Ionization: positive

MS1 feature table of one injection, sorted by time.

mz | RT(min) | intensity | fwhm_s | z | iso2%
563.516 | 15.95 | 3.6e1 | 4 | - | -
646.620 | 15.96 | 4.4e1 | 6 | - | -
540.535 | 15.96 | 4.4e1 | 4 | - | -
932.617 | 15.96 | 4.1e1 | 7 | - | -
659.617 | 15.96 | 2.7e1 | 3 | - | -
413.273 | 15.96 | 2.2e1 | 4 | - | -
634.618 | 15.97 | 6.7e1 | 27 | - | -
608.607 | 15.97 | 5.6e1 | 6 | 1 | -
737.469 | 15.97 | 5.1e1 | 3 | 1 | -
614.557 | 15.97 | 3.9e1 | 9 | - | -
551.527 | 15.97 | 3.7e1 | 11 | - | -
539.532 | 15.97 | 3.5e1 | 4 | - | -
629.561 | 15.97 | 2.8e1 | 6 | - | -
679.682 | 15.97 | 1.8e1 | 5 | - | -
545.482 | 15.97 | 1.5e1 | 4 | - | -
662.644 | 15.97 | 4.6e1 | 19 | - | -
933.634 | 15.97 | 2.9e1 | 6 | - | -
142.993 | 15.97 | 1.6e1 | 6 | - | -
611.471 | 15.98 | 4.4e1 | 4 | - | -
652.655 | 15.98 | 4.0e1 | 5 | - | -
186.981 | 15.98 | 2.8e1 | 7 | - | -
631.587 | 15.98 | 2.8e1 | 4 | - | -
597.615 | 15.98 | 2.3e1 | 5 | - | -
514.521 | 15.98 | 1.6e1 | 5 | - | -
530.438 | 15.98 | 1.6e1 | 5 | - | -
606.590 | 15.99 | 6.6e1 | 21 | - | -
523.355 | 15.99 | 5.8e1 | 5 | - | -
588.540 | 15.99 | 4.5e1 | 11 | - | -
570.578 | 15.99 | 2.4e1 | 5 | - | -
537.509 | 15.99 | 2.2e1 | 4 | - | -
773.509 | 16.00 | 3.0e1 | 5 | - | -
532.476 | 16.00 | 2.9e1 | 7 | - | -
518.444 | 16.00 | 2.5e1 | 7 | - | -
598.617 | 16.00 | 2.2e1 | 3 | - | -
927.223 | 16.00 | 1.9e1 | 5 | - | -
529.421 | 16.00 | 1.7e1 | 3 | - | -
808.537 | 16.00 | 1.7e1 | 3 | - | -
622.623 | 16.01 | 5.9e1 | 7 | - | -
574.528 | 16.01 | 4.7e1 | 5 | - | -
111.519 | 16.01 | 4.2e1 | 9 | - | -
631.605 | 16.01 | 3.6e1 | 4 | - | -
560.511 | 16.01 | 3.1e1 | 4 | - | -
525.509 | 16.01 | 3.0e1 | 4 | - | -
659.635 | 16.01 | 2.1e1 | 7 | - | -
594.594 | 16.02 | 7.6e1 | 8 | - | -
580.572 | 16.02 | 7.5e1 | 19 | 1 | -
632.602 | 16.02 | 6.4e1 | 12 | - | -
610.618 | 16.02 | 5.0e1 | 13 | - | -
644.605 | 16.02 | 4.6e1 | 3 | - | -
657.593 | 16.02 | 2.2e1 | 8 | - | -
385.289 | 16.02 | 2.3e1 | 4 | - | -
714.675 | 16.02 | 2.1e1 | 4 | - | -
618.415 | 16.03 | 7.1e1 | 5 | - | -
608.598 | 16.03 | 6.6e1 | 6 | - | -
636.641 | 16.03 | 5.6e1 | 6 | - | -
512.514 | 16.03 | 5.6e1 | 4 | - | -
602.560 | 16.03 | 5.3e1 | 6 | - | -
616.409 | 16.03 | 4.8e1 | 5 | - | -
526.517 | 16.03 | 3.6e1 | 5 | - | -
700.683 | 16.03 | 2.0e1 | 4 | - | -
228.195 | 16.04 | 5.0e1 | 5 | - | -
146.981 | 16.04 | 3.6e1 | 7 | - | -
510.498 | 16.04 | 3.2e1 | 4 | - | -
384.341 | 16.04 | 2.8e1 | 3 | - | -
645.606 | 16.04 | 2.6e1 | 6 | - | -
494.469 | 16.04 | 1.7e1 | 6 | - | -
568.578 | 16.05 | 6.8e1 | 8 | - | -
250.177 | 16.05 | 6.3e1 | 7 | - | -
593.579 | 16.05 | 5.1e1 | 15 | - | -
565.553 | 16.05 | 3.3e1 | 6 | - | -
181.124 | 16.05 | 3.2e1 | 3 | - | -
650.411 | 16.05 | 2.2e1 | 6 | - | -
558.497 | 16.05 | 1.8e1 | 5 | - | -
559.499 | 16.05 | 1.7e1 | 6 | - | -
554.554 | 16.06 | 5.2e1 | 5 | - | -
421.256 | 16.06 | 3.5e1 | 4 | - | -
357.263 | 16.06 | 3.0e1 | 10 | - | -
496.479 | 16.06 | 2.7e1 | 11 | - | -
689.418 | 16.06 | 2.4e1 | 4 | - | -
583.601 | 16.06 | 2.3e1 | 4 | - | -
643.592 | 16.06 | 2.2e1 | 8 | - | -
632.396 | 16.06 | 1.8e1 | 4 | - | -
618.588 | 16.07 | 7.2e1 | 30 | - | -
607.582 | 16.07 | 4.6e1 | 4 | - | -
522.498 | 16.07 | 4.4e1 | 4 | - | -
637.620 | 16.07 | 2.7e1 | 6 | - | -
651.666 | 16.07 | 2.5e1 | 4 | - | -
350.281 | 16.08 | 7.0e1 | 3 | - | -
574.520 | 16.08 | 4.0e1 | 4 | - | -
332.290 | 16.08 | 3.7e1 | 5 | - | -
700.654 | 16.08 | 2.8e1 | 5 | - | -
625.655 | 16.08 | 2.1e1 | 3 | - | -
620.613 | 16.08 | 8.6e1 | 3 | - | -
575.531 | 16.08 | 3.5e1 | 5 | - | -
663.654 | 16.08 | 2.7e1 | 4 | - | -
612.640 | 16.08 | 2.4e1 | 6 | - | -
747.550 | 16.08 | 1.8e1 | 4 | - | -
222.147 | 16.09 | 6.4e1 | 3 | - | -
184.985 | 16.09 | 6.1e1 | 13 | - | -
664.658 | 16.09 | 4.7e1 | 12 | - | -
642.575 | 16.09 | 3.3e1 | 4 | - | -
535.490 | 16.09 | 2.7e1 | 4 | - | -
704.690 | 16.09 | 2.7e1 | 10 | - | -
570.576 | 16.09 | 1.9e1 | 3 | - | -
471.254 | 16.09 | 1.8e1 | 5 | - | -
580.570 | 16.10 | 7.1e1 | 4 | - | -
901.537 | 16.10 | 3.8e1 | 4 | - | -
902.568 | 16.10 | 2.9e1 | 4 | - | -
103.959 | 16.10 | 2.8e1 | 20 | - | -
719.522 | 16.10 | 1.6e1 | 2 | - | -
566.559 | 16.11 | 7.7e1 | 11 | 1 | -
113.014 | 16.11 | 2.4e1 | 4 | - | -
523.507 | 16.11 | 2.2e1 | 7 | - | -
687.654 | 16.11 | 1.9e1 | 3 | - | -
688.663 | 16.12 | 3.9e1 | 21 | - | -
682.624 | 16.12 | 3.2e1 | 3 | - | -
182.963 | 16.12 | 2.9e1 | 5 | - | -
380.339 | 16.12 | 1.9e1 | 6 | - | -
606.585 | 16.13 | 7.3e1 | 19 | - | -
550.532 | 16.13 | 5.8e1 | 14 | - | -
596.604 | 16.13 | 5.3e1 | 16 | 1 | -
616.564 | 16.13 | 5.1e1 | 3 | - | -
563.524 | 16.13 | 4.1e1 | 4 | - | -
633.602 | 16.13 | 3.3e1 | 3 | - | -
656.598 | 16.13 | 2.9e1 | 7 | - | -
583.589 | 16.13 | 2.5e1 | 5 | - | -
578.561 | 16.13 | 7.6e1 | 25 | - | -
608.611 | 16.13 | 7.0e1 | 8 | - | -
554.562 | 16.13 | 6.1e1 | 6 | - | -
630.584 | 16.13 | 5.5e1 | 11 | - | -
536.514 | 16.13 | 5.2e1 | 27 | - | -
652.658 | 16.13 | 4.1e1 | 5 | - | -
658.613 | 16.13 | 3.4e1 | 6 | - | -
508.483 | 16.13 | 2.7e1 | 3 | - | -
654.565 | 16.13 | 1.9e1 | 6 | - | -
646.614 | 16.14 | 5.1e1 | 7 | - | -
623.620 | 16.14 | 4.3e1 | 5 | - | -
534.499 | 16.14 | 3.4e1 | 9 | - | -
680.688 | 16.14 | 2.6e1 | 6 | - | -
494.461 | 16.14 | 2.3e1 | 4 | - | -
514.531 | 16.14 | 1.6e1 | 7 | - | -
606.596 | 16.15 | 6.5e1 | 6 | - | -
602.558 | 16.15 | 5.8e1 | 3 | - | -
581.575 | 16.15 | 5.3e1 | 5 | - | -
633.599 | 16.15 | 4.3e1 | 7 | - | -
510.495 | 16.15 | 4.2e1 | 3 | - | -
686.643 | 16.15 | 2.6e1 | 5 | - | -
728.678 | 16.15 | 2.0e1 | 4 | - | -
594.592 | 16.16 | 7.3e1 | 6 | - | -
644.608 | 16.16 | 3.6e1 | 5 | - | -
635.618 | 16.16 | 2.8e1 | 7 | - | -
626.635 | 16.16 | 2.6e1 | 3 | - | -
695.708 | 16.16 | 1.6e1 | 3 | - | -
580.582 | 16.17 | 7.1e1 | 5 | - | -
579.556 | 16.17 | 4.8e1 | 22 | - | -
676.667 | 16.17 | 3.9e1 | 14 | - | -
656.611 | 16.17 | 2.9e1 | 8 | - | -
407.332 | 16.17 | 2.0e1 | 3 | - | -
582.599 | 16.18 | 6.5e1 | 8 | - | -
576.543 | 16.18 | 6.2e1 | 37 | - | -
550.524 | 16.18 | 5.7e1 | 4 | - | -
616.575 | 16.18 | 5.0e1 | 6 | - | -
624.635 | 16.18 | 4.5e1 | 11 | - | -
637.631 | 16.18 | 4.2e1 | 12 | - | -
628.574 | 16.18 | 3.1e1 | 4 | - | -
523.491 | 16.18 | 2.3e1 | 3 | - | -
518.460 | 16.18 | 2.3e1 | 4 | - | -
112.084 | 16.18 | 2.1e1 | 7 | - | -
568.567 | 16.19 | 6.7e1 | 6 | - | -
599.412 | 16.19 | 5.5e1 | 7 | - | -
182.191 | 16.19 | 3.5e1 | 26 | - | -
243.887 | 16.19 | 2.3e1 | 4 | - | -
113.019 | 16.19 | 2.0e1 | 5 | - | -
696.630 | 16.19 | 1.8e1 | 3 | - | -
620.605 | 16.19 | 8.3e1 | 18 | - | -
604.579 | 16.19 | 6.5e1 | 7 | - | -
648.633 | 16.19 | 5.8e1 | 15 | 1 | -
569.583 | 16.19 | 2.6e1 | 5 | - | -
665.427 | 16.19 | 2.3e1 | 6 | - | -
672.637 | 16.21 | 4.3e1 | 6 | - | -
619.590 | 16.21 | 4.2e1 | 8 | - | -
512.500 | 16.21 | 3.8e1 | 3 | - | -
339.351 | 16.21 | 2.0e1 | 4 | - | -
567.552 | 16.22 | 3.0e1 | 5 | - | -
217.105 | 16.22 | 2.4e1 | 9 | - | -
223.991 | 16.22 | 2.2e1 | 10 | - | -
558.475 | 16.22 | 1.5e1 | 2 | - | -
290.209 | 16.23 | 7.5e1 | 3 | - | -
600.428 | 16.23 | 6.8e1 | 6 | - | -
595.591 | 16.23 | 4.9e1 | 6 | - | -
657.580 | 16.23 | 2.6e1 | 5 | - | -
111.518 | 16.23 | 2.6e1 | 7 | - | -
384.348 | 16.23 | 1.9e1 | 5 | - | -
489.328 | 16.23 | 1.6e1 | 4 | - | -
562.523 | 16.24 | 6.0e1 | 7 | - | -
596.594 | 16.24 | 5.0e1 | 6 | - | -
577.551 | 16.24 | 3.7e1 | 4 | - | -
623.615 | 16.24 | 3.7e1 | 4 | - | -
676.670 | 16.24 | 3.5e1 | 3 | - | -
547.481 | 16.24 | 2.6e1 | 7 | - | -
